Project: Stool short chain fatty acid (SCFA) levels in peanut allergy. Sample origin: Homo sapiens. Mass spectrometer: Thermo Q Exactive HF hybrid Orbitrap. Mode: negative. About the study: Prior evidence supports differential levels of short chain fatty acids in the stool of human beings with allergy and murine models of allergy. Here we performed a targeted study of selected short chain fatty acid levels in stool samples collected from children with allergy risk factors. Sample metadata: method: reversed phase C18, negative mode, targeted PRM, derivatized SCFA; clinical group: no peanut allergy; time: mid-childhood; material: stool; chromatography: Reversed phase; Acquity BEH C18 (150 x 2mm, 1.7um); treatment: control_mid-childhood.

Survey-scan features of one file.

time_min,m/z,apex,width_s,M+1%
4.98,182.9769,7.3e3,14,-
4.98,200.9330,6.4e3,2,-
4.98,174.8284,7.2e3,2,-
4.98,276.8799,6.3e3,4,-
4.98,197.0429,6.3e3,9,-
4.98,196.8527,6.2e3,2,-
4.98,194.9328,6.0e3,1,-
4.98,320.8649,5.9e3,3,-
4.99,270.0560,9.7e3,3,-
4.99,336.8914,5.6e3,4,-
4.99,200.9979,5.8e3,3,-
5.00,235.8619,2.3e4,4,-
5.00,175.8868,8.0e3,49,-
5.00,172.8674,5.8e3,2,-
5.01,353.8576,7.6e3,5,-
5.01,174.9291,5.8e3,4,-
5.01,155.0455,5.7e3,2,-
5.01,167.0205,6.8e3,6,-
5.01,187.0972,6.0e3,7,-
5.01,216.9189,5.5e3,4,-
5.01,237.9077,6.9e3,23,-
5.01,294.9864,6.2e3,7,-
5.01,239.8873,6.0e3,11,-
5.01,264.9097,5.6e3,1,-
5.02,285.9273,6.0e3,7,-
5.02,386.1215,2.5e4,3,-
5.02,174.8282,8.0e3,3,-
5.02,411.8557,5.6e3,5,-
5.02,214.0485,5.6e3,6,-
5.03,287.9132,7.7e3,54,-
5.03,345.8649,7.0e3,9,-
5.03,174.9969,7.9e3,5,-
5.03,172.8315,6.9e3,20,-
5.03,245.1608,6.1e3,8,-
5.04,207.9844,1.2e4,5,-
5.04,239.0149,6.3e3,9,-
5.04,308.9986,6.0e3,6,-
5.04,320.8649,5.4e3,8,-
5.04,235.9907,2.2e4,5,-
5.04,185.0816,6.8e3,6,-
5.05,197.0757,7.2e3,8,-
5.05,200.9330,6.3e3,5,-
5.05,174.8281,5.5e3,4,-
5.05,311.8756,5.5e3,1,-
5.05,159.8862,6.4e3,12,-
5.05,199.9361,6.3e3,9,-
5.06,262.8928,7.0e3,19,-
5.06,235.0037,6.6e3,11,-
5.06,185.0274,1.0e4,11,-
5.06,273.0173,7.3e3,22,-
5.06,172.0974,6.7e3,2,-
5.06,173.9959,6.3e3,4,-
5.06,175.8256,6.2e3,5,-
5.06,218.8673,6.1e3,14,-
5.06,227.9015,5.4e3,3,-
5.07,334.1165,8.4e3,4,-
5.07,252.9967,6.4e3,13,-
5.07,166.8940,6.2e3,6,-
5.07,235.8614,2.2e4,3,-
5.07,160.9822,6.1e3,3,-
5.08,216.9189,5.5e3,4,-
5.08,200.8898,6.6e3,4,-
5.08,181.9468,6.3e3,4,-
5.08,231.8634,5.9e3,5,-
5.08,355.8941,5.6e3,4,-
5.09,372.9039,6.9e3,5,-
5.09,311.8754,6.5e3,4,-
5.09,194.0568,5.8e3,3,-
5.09,227.9129,7.3e3,35,-
5.09,174.8284,7.1e3,12,-
5.09,218.9343,5.5e3,2,-
5.10,150.9337,8.4e3,24,-
5.10,266.9243,7.1e3,9,-
5.10,256.8223,6.5e3,2,-
5.10,255.9513,5.6e3,2,-
5.10,207.9841,1.1e4,7,-
5.10,353.8576,6.4e3,3,-
5.10,308.9168,5.8e3,19,-
5.11,247.8852,5.7e3,4,-
5.11,207.8793,6.6e3,1,-
5.11,276.9226,6.3e3,2,-
5.11,319.8882,5.6e3,5,-
5.11,230.9138,5.5e3,5,-
5.12,323.1003,1.4e4,3,-
5.12,307.9169,5.6e3,2,-
5.12,235.9904,2.2e4,7,-
5.12,191.9312,6.2e3,3,-
5.13,242.8749,9.8e3,15,-
5.13,174.9965,7.4e3,8,-
5.13,222.8992,5.8e3,10,-
5.13,168.9805,6.9e3,5,-
5.13,162.9982,5.5e3,2,-
5.14,323.9012,9.0e3,11,-
5.14,410.8134,6.6e3,17,-
5.14,378.7794,5.6e3,3,-
5.14,234.9295,5.4e3,3,-
5.14,353.8570,7.1e3,7,-
5.14,368.8903,6.3e3,18,-
5.15,359.8719,7.7e3,28,-
5.15,287.0891,5.8e3,3,-
5.15,402.9973,1.3e4,3,-
5.15,429.8605,7.1e3,42,-
5.15,167.0555,5.4e3,3,-
5.16,327.0782,2.1e4,3,-
5.16,389.9414,1.7e4,4,-
5.16,236.7591,1.4e4,5,-
5.16,221.9210,1.1e4,5,-
5.16,315.8339,8.9e3,48,-
5.16,288.9371,7.9e3,13,-
5.16,461.0251,7.9e3,3,-
5.16,432.9922,6.4e3,2,-
5.16,348.0568,1.4e4,3,-
5.16,389.0256,1.4e4,4,-
5.16,398.9521,1.3e4,3,-
5.16,366.9996,9.0e3,3,-
5.16,371.0066,7.3e3,2,-
5.16,173.9959,7.2e3,15,-
5.16,259.9101,6.4e3,3,-
5.16,181.8385,6.2e3,2,-
5.17,475.9894,2.6e4,3,-
5.17,387.9443,2.3e4,5,-
5.17,397.9730,2.0e4,3,-
5.17,360.9784,2.0e4,3,-
5.17,219.9232,1.7e4,5,-
5.17,362.9760,1.4e4,3,-
5.17,367.0434,1.2e4,3,-
5.17,369.9988,9.9e3,4,-
5.17,354.9758,9.3e3,4,-
5.17,257.0059,7.2e3,7,-
5.17,249.0196,7.0e3,2,-
5.17,218.8675,6.0e3,5,-
5.17,396.9545,1.6e4,3,-
5.17,377.0722,1.4e4,4,-
5.17,383.0289,1.0e4,3,-
5.17,467.0419,9.0e3,3,-
5.17,457.9847,8.4e3,3,-
5.17,363.0046,8.2e3,3,-
5.17,159.8862,5.9e3,2,-
5.18,221.9501,8.0e3,4,-
5.18,231.8714,6.5e3,27,-
5.18,233.8564,6.5e3,17,-
5.18,465.9606,5.8e3,2,-
5.18,254.8925,1.7e4,9,-
5.18,363.9654,8.3e3,4,-
5.18,406.0067,7.0e3,3,-
5.18,199.9361,6.3e3,7,-
5.18,220.9501,6.1e3,2,-
5.18,365.0042,1.7e4,3,-
5.18,420.2740,1.3e4,2,-
5.18,377.0598,1.2e4,3,-
5.18,276.8801,6.9e3,2,-
5.18,290.8544,6.8e3,9,-
5.19,318.8755,7.4e3,12,-
5.19,295.2052,7.0e3,3,-
5.19,357.8581,6.0e3,5,-
5.19,235.8614,2.0e4,6,-
5.19,378.7794,6.5e3,2,-
5.19,273.8851,6.2e3,2,-
5.20,263.1569,1.5e4,3,-
5.20,256.8901,1.4e4,15,-
5.20,184.9182,1.0e4,6,-
5.20,368.8904,7.7e3,31,-
5.20,166.8940,5.5e3,11,-
5.20,272.0353,1.0e4,3,-
5.21,161.9023,7.9e3,31,-
5.21,217.8839,8.6e3,38,-
5.21,249.9642,7.8e3,46,-
5.21,222.9157,6.1e3,2,-
5.21,168.9805,5.8e3,8,-
5.22,341.9063,7.6e3,23,-
5.22,316.8494,6.2e3,14,-
5.22,193.8153,5.7e3,2,-
5.22,217.8540,6.8e3,23,-
5.22,346.1244,6.7e3,3,-
5.22,392.8473,5.7e3,2,-
5.22,327.8599,6.4e3,19,-
5.22,220.9501,6.2e3,5,-
5.22,227.9016,5.6e3,2,-
5.22,359.8533,5.4e3,2,-
5.23,235.9906,2.1e4,5,-
5.23,207.9843,1.1e4,6,-
5.23,264.8597,8.2e3,22,-
5.23,174.9968,7.5e3,6,-
5.23,200.9979,6.9e3,12,-
5.23,242.8875,6.0e3,6,-
5.23,264.9097,5.4e3,2,-
5.24,185.0274,7.1e3,31,-
5.24,255.9514,6.4e3,3,-
5.24,357.8581,5.7e3,2,-
5.24,166.9262,6.1e3,6,-
5.25,186.9140,7.6e3,26,-
5.25,273.9238,7.3e3,20,-
5.25,287.0890,5.5e3,7,-
5.26,256.9555,7.0e3,4,-
5.26,222.9063,6.3e3,4,-
5.26,200.8806,6.0e3,5,-
5.26,311.8755,7.5e3,17,-
5.26,191.9310,5.8e3,5,-
5.27,353.8578,6.6e3,2,-
5.27,228.9030,7.8e3,42,-
